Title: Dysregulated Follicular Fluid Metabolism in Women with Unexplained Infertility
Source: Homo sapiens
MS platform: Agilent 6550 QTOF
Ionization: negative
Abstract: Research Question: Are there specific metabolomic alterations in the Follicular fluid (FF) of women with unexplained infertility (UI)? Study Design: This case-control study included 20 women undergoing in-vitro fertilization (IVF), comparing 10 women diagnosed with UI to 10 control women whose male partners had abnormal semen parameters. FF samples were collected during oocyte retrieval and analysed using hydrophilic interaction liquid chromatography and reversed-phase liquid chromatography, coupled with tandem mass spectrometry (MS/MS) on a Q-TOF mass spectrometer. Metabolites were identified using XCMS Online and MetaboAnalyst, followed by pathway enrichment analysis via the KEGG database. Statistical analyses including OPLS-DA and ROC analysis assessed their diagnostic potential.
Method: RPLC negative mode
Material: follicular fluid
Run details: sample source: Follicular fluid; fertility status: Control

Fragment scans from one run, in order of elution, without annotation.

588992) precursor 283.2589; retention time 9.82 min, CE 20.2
154.9872:2
160.0076:2
160.9701:2
166.9839:3
178.9761:2
194.9827:1
197.0240:3
198.0013:3
205.0446:1
216.9848:6
217.9871:4
219.0217:1
220.9755:3
223.2005:2
224.9827:2
242.9710:3
244.9832:2
262.0077:1
264.9791:3
265.2519:6
265.9254:1
266.9669:3
266.9951:1
267.9574:2
268.9385:2
270.9296:1
283.2586:100

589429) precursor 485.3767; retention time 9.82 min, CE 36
113.0021:4
127.1077:6
141.1243:7
152.9909:9
155.1036:6
169.1199:25
170.1207:4
171.0999:7
179.1407:4
187.1319:17
188.1370:4
195.0982:4
201.0076:4
265.1726:5
279.2279:15
295.2186:4
297.2370:28
298.2408:6
313.2324:15
314.2421:4
315.2477:100
316.2503:20
317.2494:6
319.2561:10
327.2576:5
342.9887:4
387.3499:4
393.3297:9
394.3331:4
411.3430:7
431.3444:6
445.3537:8
467.3675:7
468.3648:4
471.3285:6
485.3769:5

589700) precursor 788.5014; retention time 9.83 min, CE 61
265.1426:100
266.1457:14
267.1465:4

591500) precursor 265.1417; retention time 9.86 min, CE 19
114.9417:1
158.9217:1
216.9701:1
216.9890:1
265.1427:100

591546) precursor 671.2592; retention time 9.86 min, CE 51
104.9548:57
152.9733:71
214.1432:41
216.9859:17
264.1154:85
265.1397:12
284.2779:46
292.0208:33
362.9785:98
363.9789:61
367.0493:100
370.9869:38
383.9841:45
390.2101:59
440.0457:14
440.9686:30
474.2735:33
524.9694:26
527.1463:93

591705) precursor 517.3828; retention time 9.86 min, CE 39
113.0921:21
115.0359:26
160.8378:19
162.8330:20
181.1196:51
195.0982:17
207.1695:18
225.1859:25
278.2152:20
292.2348:16
315.2640:18
319.2239:16
359.2531:18
387.2848:16
389.3373:16
401.3021:33
401.3283:16
403.3144:42
411.1248:16
437.3741:24
445.3592:25
455.3824:43
456.3868:36
457.3593:22
457.3999:37
471.3819:19
473.3987:45
474.3922:30
475.3994:21
481.3584:17
499.3215:16
499.3686:67
500.3784:38
501.3864:99
502.3877:38
517.3817:100

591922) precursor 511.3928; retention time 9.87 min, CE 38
127.1091:4
141.1254:12
155.0996:5
157.1163:4
169.1562:15
170.1189:7
197.1504:14
201.1057:10
215.1627:12
225.1816:6
239.2314:6
241.1616:4
251.1938:5
265.2466:4
269.2074:4
270.2430:4
271.2217:5
279.2241:8
281.2403:12
283.2582:5
284.2536:5
285.2697:7
297.2406:23
298.2447:5
311.2069:4
313.2300:13
314.2111:4
315.2484:100
316.2535:14
388.9804:5
404.0120:4
421.3594:5
449.3880:4
451.3513:4
452.3814:4
465.3758:4

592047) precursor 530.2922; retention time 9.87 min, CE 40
224.0643:10
255.2279:100
256.2310:18

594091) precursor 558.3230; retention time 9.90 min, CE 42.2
152.9925:4
168.0399:5
224.0651:13
283.2603:100
284.2633:22

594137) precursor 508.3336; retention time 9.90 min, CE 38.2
152.9920:3
168.0393:4
224.0647:10
283.2596:100
284.2622:20
315.2514:3

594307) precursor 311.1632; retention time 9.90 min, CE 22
104.0438:2
119.0442:2
164.9926:2
169.9995:1
182.9675:3
183.0085:42
184.0150:17
185.0018:5
185.0174:2
197.0260:2
212.0388:2
242.9817:1
247.1957:2
254.9754:2
311.1625:100

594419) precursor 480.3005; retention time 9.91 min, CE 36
141.1255:4
152.9922:16
168.0389:5
224.0648:6
255.2278:100
256.2311:16
257.2323:3
283.2586:11
297.2343:4
403.3520:3

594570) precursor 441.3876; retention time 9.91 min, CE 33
125.0554:4
127.1056:5
130.0776:4
141.1245:40
153.1201:3
158.0325:4
160.8380:19
162.8389:3
171.0981:12
185.1158:8
192.0575:5
205.1550:4
217.0015:4
221.1460:5
223.1622:8
228.9848:4
233.1337:4
234.1573:4
253.2489:7
272.2162:4
278.9837:3
281.2441:76
282.2480:11
287.2687:3
295.2606:4
297.2373:8
305.2374:7
310.9850:4
329.2834:4
383.3254:5
401.3347:28
409.2985:4
423.3369:4
423.3695:4
427.3174:11
441.3881:100

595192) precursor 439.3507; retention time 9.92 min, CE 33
113.0937:14
139.0752:4
139.1087:9
141.0902:8
141.1248:63
142.1296:6
152.9935:11
155.1745:4
159.0972:12
169.1552:7
171.0968:27
185.1131:71
187.1299:9
197.1513:7
215.1620:6
243.1921:6
263.2344:4
271.2208:6
279.2269:23
280.2219:5
281.2437:100
282.2480:15
283.2483:5
297.2380:23
298.2419:5
298.2541:5
303.2272:5
305.2429:7
306.2505:5
309.2257:6
310.2426:4
379.3527:11
395.3457:7
421.3249:9
421.3586:7
423.3665:4

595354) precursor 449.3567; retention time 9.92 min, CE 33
113.0946:4
125.0954:6
152.9906:4
168.0381:4
171.1006:4
184.1355:3
227.1841:3
255.2274:11
267.2107:4
279.2256:4
285.9773:4
293.2350:3
293.2795:8
309.2321:4
328.9726:5
361.2938:4
377.3403:5
378.3380:4
387.3545:24
388.3573:13
389.3625:6
403.3593:4
404.3562:4
405.3637:51
406.3322:7
406.3707:22
407.3489:6
408.3814:4
409.3523:7
413.3329:5
431.3466:100
432.2757:3
432.3484:30
433.3495:10
434.3638:4
449.3528:27

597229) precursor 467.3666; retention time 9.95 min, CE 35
109.0428:6
140.1121:5
141.1246:18
169.1186:5
169.1546:7
171.0959:7
182.9861:5
185.1142:5
187.1281:16
239.1978:5
239.2349:5
251.1985:9
263.2319:22
264.2404:9
271.2196:6
279.2270:4
281.2405:12
297.2382:6
298.2416:4
307.2160:4
405.3681:26
406.3659:5
407.3515:6
407.3800:8
408.3810:4
423.3311:6
423.3798:29
424.3816:5
427.3208:4
428.9104:5
431.3549:6
433.3603:6
449.3580:100
450.3600:40
451.3701:13
467.3673:42

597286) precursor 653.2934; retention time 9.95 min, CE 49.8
148.9937:22
181.0081:4
205.1483:5
251.0736:4
267.1111:100
268.1142:17
269.0815:3
285.1208:50
286.1207:9
355.1598:23
356.1304:4
356.1635:8
367.1144:3
385.1747:32
417.1196:4
447.1275:63
448.1321:12
653.2938:36

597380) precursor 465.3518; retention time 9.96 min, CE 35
139.1048:4
141.1250:26
151.1054:7
167.1049:7
168.0387:5
169.1174:11
169.1535:7
171.1003:7
179.1401:4
185.1134:10
187.1302:19
197.1506:6
215.1617:9
243.1917:7
251.1951:12
263.2126:4
263.2318:16
264.2384:5
269.2058:7
279.1906:4
279.2258:10
280.2269:4
281.2443:15
297.2389:20
307.2254:4
403.3546:6
405.3679:13
406.3740:7
421.3605:15
422.3649:6
423.3786:45
424.3798:11
447.3381:10
449.3580:100
450.3589:44
465.3472:8

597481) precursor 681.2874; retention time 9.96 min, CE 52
109.0233:31
114.9847:19
148.9975:28
180.0125:16
181.0066:30
211.1339:17
219.1975:34
220.9788:26
251.8610:18
257.9190:28
267.1111:40
267.1831:26
282.9823:30
285.1179:84
306.9944:16
325.2369:18
339.1295:28
339.1989:17
342.9348:16
355.1594:81
366.1217:17
376.9983:22
385.1716:43
390.9260:18
401.9628:18
413.1631:41
446.9790:26
447.0704:34
447.1273:100
448.1263:16
526.9554:28
537.9933:16
545.0571:28
547.2870:40
642.9673:18
653.2917:44

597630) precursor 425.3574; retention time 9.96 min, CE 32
164.0637:3
190.8689:4
297.2354:5
363.3571:43
364.3577:18
381.3604:5
407.3459:100
408.3498:42
425.3552:46

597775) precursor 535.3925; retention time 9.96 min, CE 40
115.0370:17
127.1083:5
141.1254:7
155.1037:4
171.0993:6
177.1592:4
179.1764:9
201.1084:8
223.1630:5
239.1621:4
241.1732:4
259.1869:4
279.2272:10
295.2181:5
297.2364:33
313.2323:12
315.2494:100
333.2744:38
334.2773:7
359.2516:5
377.2641:4
391.3511:5
421.3609:9
457.4013:6
458.4003:5
475.4071:36
476.4127:13
493.4178:15
494.4197:7
501.3860:15
502.3874:6
503.3979:4
519.3979:46
520.4008:23
521.4128:7
535.3885:4

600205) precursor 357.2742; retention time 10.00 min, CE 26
116.9893:65
123.0737:24
133.0772:24
135.1114:18
182.1248:25
194.9871:23
202.9903:49
204.9784:50
206.9764:27
207.9870:38
210.9754:29
217.0876:20
220.9800:11
240.9996:26
247.1610:26
254.9837:15
261.0882:14
272.9853:12
283.2573:10
287.2586:21
288.9839:14
290.9329:15
292.9798:16
313.2857:19
340.9777:42
342.9560:79
343.9585:57
344.9486:53
357.2739:100

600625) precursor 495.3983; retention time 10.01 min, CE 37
127.1030:18
157.1186:15
169.1359:11
169.1552:67
170.1530:18
171.0988:27
179.1397:26
197.1499:29
213.1416:15
215.1602:67
219.0018:12
243.1566:12
252.9838:12
279.2276:63
280.2298:26
282.2438:17
297.2361:100
298.2297:11
298.2456:21
305.2750:13
407.3486:27
413.3745:13
425.3539:24
433.3958:26
434.3481:13
434.3996:26
435.4196:14
451.4094:19
459.3799:13
460.3795:22
461.3812:13
477.3844:93
478.3890:28
478.9355:19
479.4011:37
495.3943:58

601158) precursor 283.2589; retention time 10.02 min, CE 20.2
108.9772:3
152.9906:2
166.9877:1
179.0100:2
179.1345:1
183.0477:4
183.1624:1
185.0025:2
190.9892:1
192.9868:1
195.0247:5
216.9853:3
226.9823:4
236.9651:5
242.9492:2
244.9730:2
245.0049:2
246.9916:4
264.9784:1
266.9883:4
268.9388:3
269.9277:2
283.2584:100

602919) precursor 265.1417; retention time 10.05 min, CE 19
147.0024:1
244.9944:2
265.1434:100

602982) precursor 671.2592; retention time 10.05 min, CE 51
102.9985:89
148.8585:43
152.9647:44
152.9949:33
172.9995:43
178.0111:66
208.9857:71
215.1025:67
256.9724:36
265.0990:40
272.9670:45
278.9825:35
299.2289:30
312.9971:7
322.9944:58
331.0081:57
339.1994:24
340.9780:42
360.2057:70
397.9732:34
418.0016:72
426.9764:47
473.2579:84
479.9549:36
494.9918:78
497.3562:56
515.3410:100
538.9648:81
615.4585:49
634.9568:21
635.2726:58
636.2823:28

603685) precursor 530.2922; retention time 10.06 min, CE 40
152.9914:5
168.0377:4
215.1599:3
224.0650:8
255.2282:100
256.2319:17
297.2349:3

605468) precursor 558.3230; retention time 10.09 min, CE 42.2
152.9915:3
224.0640:9
283.2595:100
284.2618:24

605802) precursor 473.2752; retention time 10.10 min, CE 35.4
127.0737:1
180.1010:1
184.9694:1
202.0024:1
205.0068:1
205.1551:19
206.1554:2
233.1888:1
251.0727:1
267.1078:1
274.9738:1
279.2251:2
281.2438:1
340.9724:1
376.3548:1
380.9730:1
386.3541:1
402.9131:1
411.3596:2
412.3599:1
413.3719:2
419.2834:1
429.3624:2
431.3831:1
432.3174:1
441.2026:1
441.3868:1
455.3490:4
456.3528:2
457.2431:6
457.3627:5
458.2452:3
458.3643:2
459.2245:1
459.2537:1
473.2770:100

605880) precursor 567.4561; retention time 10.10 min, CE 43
141.1225:4
152.9915:3
171.1000:3
201.1098:3
224.0644:10
251.1976:8
253.2115:4
271.2230:4
279.2278:3
283.2598:100
284.2627:15
295.2202:3
297.2375:7
313.2293:4
315.2477:17
549.4443:7
551.4558:4
567.4550:6

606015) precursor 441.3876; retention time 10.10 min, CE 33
119.0471:4
123.1165:3
141.1258:19
142.1266:11
155.1429:3
160.8371:12
161.8097:3
162.8167:3
162.8349:8
171.0621:3
171.1004:10
185.1156:6
223.1693:8
263.2313:4
271.2215:4
281.2445:67
282.2447:24
287.2677:3
297.2420:8
298.2238:3
301.1061:4
301.9820:3
305.2315:9
306.2452:9
308.2646:3
344.1933:3
355.2970:6
361.3403:3
369.2393:3
383.3312:3
401.3351:10
423.3512:3
423.3768:5
424.9717:3
427.3096:5
441.3896:100

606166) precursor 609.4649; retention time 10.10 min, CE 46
123.0794:9
123.8969:8
125.0937:14
137.0942:13
139.1089:28
141.1258:15
143.1038:13
155.1043:19
157.0839:9
157.1202:20
169.1552:9
171.0993:87
183.0985:10
185.1135:19
201.1064:36
277.2137:24
279.2287:26
280.2342:10
281.2346:9
293.2055:24
294.2107:9
295.2204:40
297.2389:93
298.2411:16
311.2152:17
313.2299:34
315.2491:100
316.2534:39
342.9550:29
435.3690:8
557.4425:9
565.4624:8
573.4415:8
591.4570:15
593.4652:19
609.4661:35

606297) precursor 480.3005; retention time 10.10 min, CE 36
152.9908:16
224.0636:10
255.2274:100
256.2127:4
256.2326:26
283.2592:6
297.2399:5
437.3920:4
463.3718:5

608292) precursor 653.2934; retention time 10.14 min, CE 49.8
125.9176:4
148.9970:14
149.9976:4
179.0041:4
207.1592:4
251.0812:5
267.1098:100
268.1144:18
285.1214:19
286.1254:11
297.2352:3
355.1637:16
356.1692:3
385.1733:18
386.1849:6
447.1267:32
653.2994:15

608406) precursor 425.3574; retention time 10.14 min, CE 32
127.1044:4
183.0217:3
219.0215:3
226.9937:3
303.0017:3
338.0073:4
358.9567:3
363.3575:49
364.3625:14
381.3665:5
407.3459:100
408.3486:36
409.3126:4
425.3586:40

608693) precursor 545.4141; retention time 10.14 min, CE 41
113.0945:87
124.0056:20
127.1080:32
129.0509:21
143.0668:48
155.0669:19
168.0382:30
181.1189:35
209.1505:20
267.1889:23
269.2364:21
270.2493:35
271.2238:29
279.2274:33
281.2595:22
295.2222:21
361.3201:23
387.3199:32
391.3495:20
413.3033:25
415.3446:27
429.3287:100
430.3350:34
483.4128:42
484.4140:33
485.4313:26
494.3510:20
495.3564:33
509.3883:28
511.3997:30
512.4102:22
527.4005:49
528.4116:53
529.4169:87
530.4210:53
545.4135:63

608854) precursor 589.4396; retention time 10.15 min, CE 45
111.0782:9
125.0941:20
127.1088:8
139.1088:9
141.1254:13
155.1040:7
157.0838:16
171.0986:65
183.0981:8
185.1157:9
201.1086:73
211.1293:20
277.2121:57
279.2270:29
293.2019:17
295.2231:41
297.2384:47
305.2412:8
313.2324:23
315.2480:31
371.3262:36
389.3362:23
390.3390:8
415.3146:14
419.3433:11
421.3621:13
433.3271:7
443.3480:8
513.4585:10
531.4709:9
555.4334:29
556.4353:13
557.4490:55
573.4454:53
574.4491:22
575.4604:100

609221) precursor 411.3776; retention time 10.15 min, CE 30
113.0572:2
128.9712:3
130.9886:2
142.1268:1
149.1273:2
150.9902:2
154.9957:2
193.0786:2
196.9785:2
202.9842:2
227.0452:1
239.0760:2
240.9866:2
251.2349:2
255.2254:3
263.9598:1
267.2567:3
279.2236:3
281.2391:1
290.0289:3
292.9806:1
324.3214:2
328.9799:2
349.3416:3
351.9628:2
352.9891:2
365.3633:2
365.3864:2
372.9779:1
393.3304:12
393.3630:6
394.3161:2
394.3378:2
396.3766:1
409.3595:5
411.3774:100

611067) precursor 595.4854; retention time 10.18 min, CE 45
126.0985:5
127.1080:11
141.1250:14
152.9909:13
153.1200:7
155.1040:8
171.0992:33
201.1111:11
253.2487:5
279.2273:90
280.2282:19
281.2424:31
282.2466:5
283.2573:11
295.2198:12
297.2386:83
298.2425:19
305.2446:5
311.2188:6
313.2341:30
314.2393:9
315.2003:5
315.2492:100
316.2526:21
317.2490:7
373.3428:9
393.3664:5
515.4761:11
516.4778:5
551.4987:6
559.4630:30
560.4730:9
577.4712:53
578.4799:28
579.4816:9
595.4847:73

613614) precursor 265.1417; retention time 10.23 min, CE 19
113.5118:2
196.9784:1
251.9769:2
265.1441:100
